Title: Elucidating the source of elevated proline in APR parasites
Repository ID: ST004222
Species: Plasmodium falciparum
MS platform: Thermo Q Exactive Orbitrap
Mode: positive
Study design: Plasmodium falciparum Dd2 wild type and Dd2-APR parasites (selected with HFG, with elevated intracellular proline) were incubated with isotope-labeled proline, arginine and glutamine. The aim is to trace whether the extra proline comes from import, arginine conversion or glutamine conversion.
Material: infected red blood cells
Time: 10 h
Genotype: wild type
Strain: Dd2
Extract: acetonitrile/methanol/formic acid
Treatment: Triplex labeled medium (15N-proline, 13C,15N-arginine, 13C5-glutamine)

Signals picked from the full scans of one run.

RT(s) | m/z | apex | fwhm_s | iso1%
693 | 184.081 | 8.9e5 | 11 | -
693 | 184.142 | 6.0e5 | 1 | -
693 | 86.096 | 2.6e5 | 6 | -
693 | 118.065 | 1.3e6 | 6 | -
693 | 550.207 | 9.6e5 | 11 | -
693 | 184.046 | 8.3e5 | 2 | -
693 | 184.098 | 4.7e5 | 1 | -
693 | 449.089 | 3.5e5 | 16 | -
693 | 130.142 | 2.0e5 | 32 | -
694 | 390.126 | 7.0e5 | 18 | 26
694 | 511.098 | 2.7e5 | 5 | 12
694 | 107.070 | 2.2e5 | 29 | -
694 | 146.982 | 8.2e5 | 22 | -
694 | 427.107 | 3.7e5 | 13 | 10
695 | 572.188 | 8.6e5 | 13 | -
695 | 207.059 | 5.8e5 | 21 | -
695 | 185.292 | 2.8e5 | 5 | -
695 | 268.026 | 2.2e5 | 25 | -
695 | 283.999 | 1.8e5 | 18 | -
695 | 186.078 | 9.5e5 | 19 | -
695 | 262.051 | 3.7e5 | 21 | -
695 | 144.982 | 3.4e5 | 52 | -
695 | 212.053 | 2.0e5 | 14 | -
695 | 104.107 | 9.7e5 | 2 | 7
695 | 72.081 | 2.3e5 | 4 | -
696 | 77.038 | 5.1e5 | 2 | -
696 | 573.192 | 1.9e5 | 10 | -
696 | 214.100 | 1.7e5 | 2 | -
696 | 182.869 | 2.2e5 | 17 | -
696 | 405.096 | 4.4e5 | 17 | -
697 | 184.140 | 9.6e5 | 2 | -
697 | 367.235 | 6.5e5 | 5 | 23
697 | 77.038 | 4.3e5 | 1 | -
697 | 104.107 | 9.7e5 | 2 | -
697 | 184.065 | 8.6e5 | 5 | -
697 | 124.087 | 4.3e5 | 47 | -
697 | 185.294 | 2.5e5 | 6 | -
697 | 184.046 | 7.4e5 | 2 | 7
698 | 184.008 | 8.5e5 | 4 | -
698 | 294.580 | 2.0e5 | 14 | -
698 | 228.038 | 5.0e5 | 32 | -
698 | 222.030 | 8.0e5 | 28 | -
698 | 77.038 | 4.4e5 | 2 | 6
699 | 72.081 | 2.3e5 | 16 | -
699 | 86.096 | 2.0e5 | 1 | -
700 | 104.107 | 6.4e5 | 3 | -
700 | 184.065 | 6.5e5 | 4 | -
700 | 86.096 | 1.9e5 | 2 | -
700 | 118.065 | 1.2e6 | 3 | -
701 | 184.045 | 3.8e5 | 3 | -
701 | 319.571 | 1.8e5 | 7 | -
701 | 101.079 | 6.6e5 | 2 | -
702 | 118.086 | 1.7e5 | 62 | -
703 | 101.079 | 7.3e5 | 1 | -
704 | 184.065 | 5.0e5 | 9 | -
704 | 184.009 | 5.7e5 | 1 | -
704 | 184.067 | 3.3e5 | 5 | -
704 | 353.219 | 2.5e5 | 5 | 21
705 | 214.172 | 1.9e5 | 18 | -
705 | 184.007 | 5.4e5 | 1 | -
706 | 184.101 | 4.3e5 | 10 | -
706 | 214.009 | 1.9e5 | 3 | -
706 | 343.707 | 5.6e5 | 5 | 32
706 | 104.107 | 3.7e5 | 5 | -
707 | 184.007 | 4.5e5 | 1 | -
707 | 326.015 | 3.5e5 | 39 | -
707 | 112.113 | 4.8e5 | 2 | -
707 | 184.099 | 3.0e5 | 2 | -
708 | 184.007 | 4.1e5 | 1 | -
710 | 184.048 | 3.5e5 | 3 | -
711 | 184.137 | 2.7e5 | 6 | -
711 | 184.046 | 2.5e5 | 1 | -
711 | 125.000 | 1.9e5 | 10 | -
712 | 473.121 | 1.4e6 | 5 | -
712 | 495.102 | 2.9e5 | 6 | 19
712 | 344.066 | 2.6e5 | 6 | 16
712 | 184.066 | 2.7e5 | 8 | -
712 | 474.124 | 2.6e5 | 5 | 20
713 | 184.098 | 1.9e5 | 1 | -
713 | 112.112 | 5.3e5 | 11 | -
713 | 141.959 | 4.4e5 | 18 | -
714 | 184.046 | 2.2e5 | 1 | -
716 | 72.081 | 1.9e5 | 13 | -
717 | 694.980 | 2.0e5 | 2 | -
717 | 184.048 | 1.9e5 | 3 | -
718 | 695.105 | 1.8e5 | 1 | -
719 | 141.959 | 3.7e5 | 16 | -
720 | 125.986 | 9.3e5 | 13 | -
721 | 112.113 | 3.9e5 | 1 | -
723 | 214.079 | 1.8e5 | 31 | -
723 | 214.171 | 2.0e5 | 3 | -
724 | 214.008 | 1.8e5 | 6 | -
724 | 125.986 | 9.1e5 | 8 | -
726 | 203.223 | 1.4e6 | 48 | 14
730 | 129.139 | 1.3e6 | 1 | -
733 | 129.139 | 1.3e6 | 1 | -
733 | 214.009 | 2.0e5 | 4 | 12
734 | 125.986 | 1.0e6 | 18 | -
736 | 77.038 | 5.3e5 | 53 | -
739 | 129.139 | 1.1e6 | 2 | -
744 | 129.139 | 1.0e6 | 1 | -
745 | 124.087 | 3.0e5 | 25 | 13
748 | 214.101 | 1.8e5 | 28 | -
749 | 112.112 | 2.8e5 | 8 | -
750 | 129.139 | 9.5e5 | 4 | -
750 | 125.986 | 8.4e5 | 2 | -
751 | 88.076 | 2.7e5 | 1 | -
751 | 147.169 | 2.3e5 | 2 | -
753 | 214.009 | 2.0e5 | 2 | -
753 | 214.057 | 1.7e5 | 11 | 10
754 | 129.139 | 9.0e5 | 2 | -
754 | 125.986 | 8.7e5 | 21 | -
755 | 214.079 | 1.7e5 | 10 | -
755 | 142.948 | 3.4e5 | 49 | -
755 | 129.139 | 7.9e5 | 30 | -
756 | 84.960 | 3.6e5 | 90 | -
757 | 214.054 | 1.7e5 | 2 | -
758 | 164.930 | 4.0e5 | 107 | -
759 | 760.871 | 1.8e5 | 5 | -
760 | 760.759 | 2.9e5 | 6 | -
760 | 684.583 | 2.7e5 | 4 | -
760 | 88.076 | 2.4e5 | 2 | -
760 | 684.383 | 1.7e5 | 5 | -
760 | 760.202 | 2.2e5 | 3 | 184
760 | 684.684 | 2.9e5 | 3 | -
760 | 684.483 | 2.6e5 | 7 | -
761 | 760.425 | 4.0e5 | 4 | -
761 | 760.313 | 3.0e5 | 5 | 112
762 | 142.004 | 1.8e5 | 38 | -
770 | 214.124 | 1.9e5 | 14 | -
770 | 77.038 | 5.1e5 | 15 | -
771 | 142.948 | 3.3e5 | 11 | -
771 | 214.057 | 1.7e5 | 9 | 13
773 | 214.101 | 1.7e5 | 8 | -
775 | 214.170 | 1.9e5 | 4 | -
776 | 142.948 | 3.5e5 | 20 | -
777 | 214.100 | 1.7e5 | 6 | -
777 | 77.038 | 4.9e5 | 5 | -
778 | 125.986 | 8.7e5 | 15 | -
780 | 214.101 | 1.8e5 | 22 | -
780 | 214.055 | 1.7e5 | 3 | -
780 | 214.173 | 2.1e5 | 6 | 12
782 | 214.172 | 2.0e5 | 2 | -
782 | 214.006 | 1.8e5 | 1 | -
783 | 279.687 | 6.7e5 | 9 | 36
784 | 214.171 | 2.0e5 | 1 | -
785 | 214.172 | 2.1e5 | 2 | -
786 | 214.009 | 2.1e5 | 3 | -
787 | 125.986 | 8.2e5 | 3 | -
787 | 77.038 | 5.2e5 | 10 | -
788 | 129.139 | 4.6e5 | 32 | -
791 | 125.986 | 9.0e5 | 7 | -
792 | 214.007 | 2.1e5 | 1 | -
794 | 214.124 | 1.7e5 | 8 | -
795 | 77.038 | 5.2e5 | 9 | -
795 | 214.010 | 1.9e5 | 8 | -
797 | 142.948 | 3.1e5 | 3 | -
798 | 214.079 | 1.9e5 | 38 | -
798 | 77.038 | 5.1e5 | 1 | -
800 | 77.038 | 4.7e5 | 2 | 10
800 | 214.101 | 1.8e5 | 14 | -
803 | 77.038 | 5.3e5 | 11 | -
803 | 214.007 | 2.2e5 | 3 | -
803 | 250.178 | 2.1e5 | 88 | -
804 | 214.172 | 2.2e5 | 12 | -
804 | 125.986 | 8.5e5 | 10 | -
805 | 214.124 | 1.7e5 | 9 | -
805 | 124.087 | 2.9e5 | 62 | -
810 | 214.173 | 2.0e5 | 3 | -
811 | 100.078 | 1.8e5 | 1 | -
811 | 214.125 | 1.7e5 | 1 | -
813 | 77.038 | 5.0e5 | 51 | -
815 | 214.079 | 2.1e5 | 15 | -
816 | 214.008 | 2.0e5 | 10 | -
817 | 214.172 | 2.1e5 | 2 | -
820 | 214.056 | 1.9e5 | 7 | -
820 | 214.173 | 1.8e5 | 3 | -
821 | 214.007 | 1.8e5 | 3 | -
821 | 100.078 | 2.1e5 | 1 | -
823 | 759.502 | 1.9e5 | 2 | -
824 | 765.306 | 2.0e5 | 7 | -
824 | 728.863 | 2.3e5 | 2 | -
826 | 722.335 | 2.1e5 | 2 | -
826 | 723.385 | 2.0e5 | 1 | -
826 | 729.055 | 1.8e5 | 4 | -
826 | 758.548 | 1.7e5 | 1 | -
826 | 765.456 | 2.2e5 | 6 | -
826 | 758.501 | 1.8e5 | 2 | 54
826 | 729.006 | 2.3e5 | 4 | -
827 | 756.551 | 4.8e5 | 1 | -
827 | 754.599 | 2.2e5 | 7 | -
827 | 720.481 | 2.0e5 | 3 | -
827 | 765.254 | 2.3e5 | 1 | -
827 | 718.479 | 2.0e5 | 3 | -
828 | 720.763 | 2.2e5 | 8 | -
828 | 718.337 | 2.1e5 | 3 | -
828 | 718.857 | 2.1e5 | 2 | -
828 | 759.454 | 2.4e5 | 2 | -
828 | 723.379 | 2.3e5 | 2 | -
828 | 729.199 | 1.7e5 | 3 | -
